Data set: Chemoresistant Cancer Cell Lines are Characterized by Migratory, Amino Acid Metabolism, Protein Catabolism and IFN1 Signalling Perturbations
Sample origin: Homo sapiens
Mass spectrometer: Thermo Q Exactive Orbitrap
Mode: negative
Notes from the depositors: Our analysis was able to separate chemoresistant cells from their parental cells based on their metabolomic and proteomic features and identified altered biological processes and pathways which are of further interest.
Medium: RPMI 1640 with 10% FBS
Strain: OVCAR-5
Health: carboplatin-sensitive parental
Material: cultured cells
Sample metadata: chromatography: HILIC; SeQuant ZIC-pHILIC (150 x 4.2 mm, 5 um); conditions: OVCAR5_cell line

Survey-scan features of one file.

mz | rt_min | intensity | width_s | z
229.9349 | 14.22 | 2.9e6 | 53 | -
122.9673 | 14.24 | 3.9e7 | 63 | -
206.9495 | 14.24 | 3.2e7 | 55 | 1
312.9137 | 14.24 | 2.3e7 | 44 | -
140.9779 | 14.24 | 1.1e7 | 61 | -
590.8133 | 14.24 | 3.5e6 | 32 | -
462.8676 | 14.25 | 4.6e6 | 36 | -
188.9390 | 14.27 | 9.2e7 | 58 | 1
162.9598 | 14.27 | 6.0e7 | 58 | -
130.0507 | 14.27 | 2.6e7 | 14 | 1
506.8310 | 14.27 | 2.0e7 | 43 | 1
824.7238 | 14.27 | 1.1e7 | 35 | 1
431.8671 | 14.27 | 3.4e6 | 31 | -
228.9314 | 14.28 | 1.1e8 | 54 | -
400.8669 | 14.28 | 7.3e7 | 41 | -
334.8955 | 14.28 | 5.9e7 | 46 | -
440.8593 | 14.28 | 1.8e7 | 44 | -
268.9239 | 14.28 | 1.0e7 | 47 | 1
389.8763 | 14.28 | 5.1e6 | 29 | -
214.0329 | 14.28 | 4.9e6 | 14 | -
170.0432 | 14.28 | 4.6e6 | 14 | 1
100.9854 | 14.30 | 5.0e7 | 24 | -
612.7952 | 14.30 | 1.9e7 | 41 | -
930.6881 | 14.30 | 4.7e6 | 34 | -
440.8863 | 14.31 | 8.3e6 | 42 | -
89.0242 | 14.33 | 5.6e6 | 12 | -
718.7595 | 14.33 | 5.2e6 | 31 | -
228.9549 | 14.33 | 3.0e6 | 60 | -
298.0008 | 14.36 | 5.2e6 | 10 | 1
88.0402 | 14.36 | 3.6e6 | 13 | -
130.0619 | 14.39 | 1.3e7 | 12 | 1
152.0439 | 14.39 | 8.0e6 | 11 | 1
258.0081 | 14.39 | 7.9e6 | 11 | 1
192.0363 | 14.39 | 7.1e6 | 11 | -
447.9541 | 14.39 | 4.2e6 | 8 | -
214.0441 | 14.40 | 3.2e6 | 11 | -
546.8215 | 14.43 | 7.2e6 | 45 | -
134.8651 | 14.45 | 1.3e8 | 24 | -
132.8676 | 14.45 | 1.1e8 | 24 | -
136.8626 | 14.45 | 4.4e7 | 24 | -
138.8599 | 14.45 | 5.8e6 | 25 | -
123.9018 | 14.46 | 2.0e7 | 33 | 1
118.0507 | 14.46 | 6.7e6 | 12 | 1
94.9247 | 14.46 | 4.3e6 | 5 | -
343.8785 | 14.46 | 3.3e6 | 15 | -
328.0579 | 14.48 | 6.7e6 | 13 | 1
350.0398 | 14.48 | 3.4e6 | 12 | 1
127.8971 | 14.48 | 3.2e6 | 30 | -
306.0761 | 14.49 | 2.2e7 | 14 | 1
174.8281 | 14.49 | 3.0e6 | 13 | -
652.7862 | 14.49 | 2.9e6 | 16 | -
168.8359 | 14.52 | 6.2e6 | 14 | -
92.9277 | 14.54 | 1.5e7 | 6 | -
170.8330 | 14.54 | 9.7e6 | 14 | 1
436.8440 | 14.55 | 3.7e6 | 22 | -
460.8222 | 14.57 | 2.9e6 | 21 | -
458.8257 | 14.58 | 8.8e6 | 21 | -
564.7894 | 14.61 | 4.7e6 | 20 | -
498.8179 | 14.61 | 4.5e6 | 22 | -
94.9248 | 14.72 | 2.5e7 | 12 | -
92.9277 | 14.80 | 4.7e7 | 14 | -
308.7931 | 14.83 | 7.4e6 | 30 | -
306.7960 | 14.83 | 4.6e6 | 30 | -
268.8006 | 14.84 | 7.2e6 | 27 | -
266.8035 | 14.84 | 4.8e6 | 27 | -
318.8030 | 14.84 | 3.3e6 | 37 | -
314.8092 | 14.86 | 5.6e6 | 38 | -
210.8420 | 14.87 | 1.1e7 | 28 | -
310.7901 | 14.87 | 5.1e6 | 30 | -
270.7976 | 14.87 | 4.9e6 | 27 | -
154.8805 | 14.87 | 4.3e6 | 32 | -
152.8834 | 14.89 | 1.4e7 | 32 | -
252.8315 | 14.89 | 1.3e7 | 33 | -
96.9696 | 14.90 | 3.9e7 | 64 | -
250.8345 | 14.90 | 2.7e7 | 35 | -
98.9666 | 14.92 | 1.7e7 | 62 | -
216.8807 | 14.93 | 3.3e6 | 28 | -
168.0275 | 14.95 | 9.4e6 | 12 | -
316.8060 | 14.95 | 6.9e6 | 44 | -
273.9918 | 14.95 | 3.5e6 | 12 | -
208.0200 | 14.95 | 3.4e6 | 12 | -
146.0457 | 14.96 | 5.5e7 | 12 | 1
204.0042 | 14.96 | 8.2e6 | 12 | 1
215.0325 | 14.96 | 7.6e6 | 30 | -
225.9861 | 14.96 | 5.9e6 | 12 | -
334.8430 | 14.96 | 4.6e6 | 30 | -
332.8456 | 14.96 | 3.4e6 | 28 | -
283.9447 | 14.96 | 3.2e6 | 11 | -
248.8374 | 14.98 | 2.1e7 | 34 | -
174.0405 | 14.98 | 1.3e7 | 11 | 1
212.8392 | 14.98 | 5.6e6 | 29 | -
194.8729 | 14.98 | 5.0e6 | 48 | -
92.9277 | 14.99 | 5.4e7 | 14 | -
256.8506 | 14.99 | 2.2e7 | 54 | -
190.8789 | 14.99 | 1.4e7 | 49 | -
214.8838 | 14.99 | 8.6e6 | 36 | -
96.9218 | 14.99 | 6.8e6 | 40 | -
89.0242 | 15.02 | 8.0e6 | 41 | -
480.7286 | 15.02 | 3.7e6 | 50 | -
94.9248 | 15.04 | 3.8e7 | 30 | -
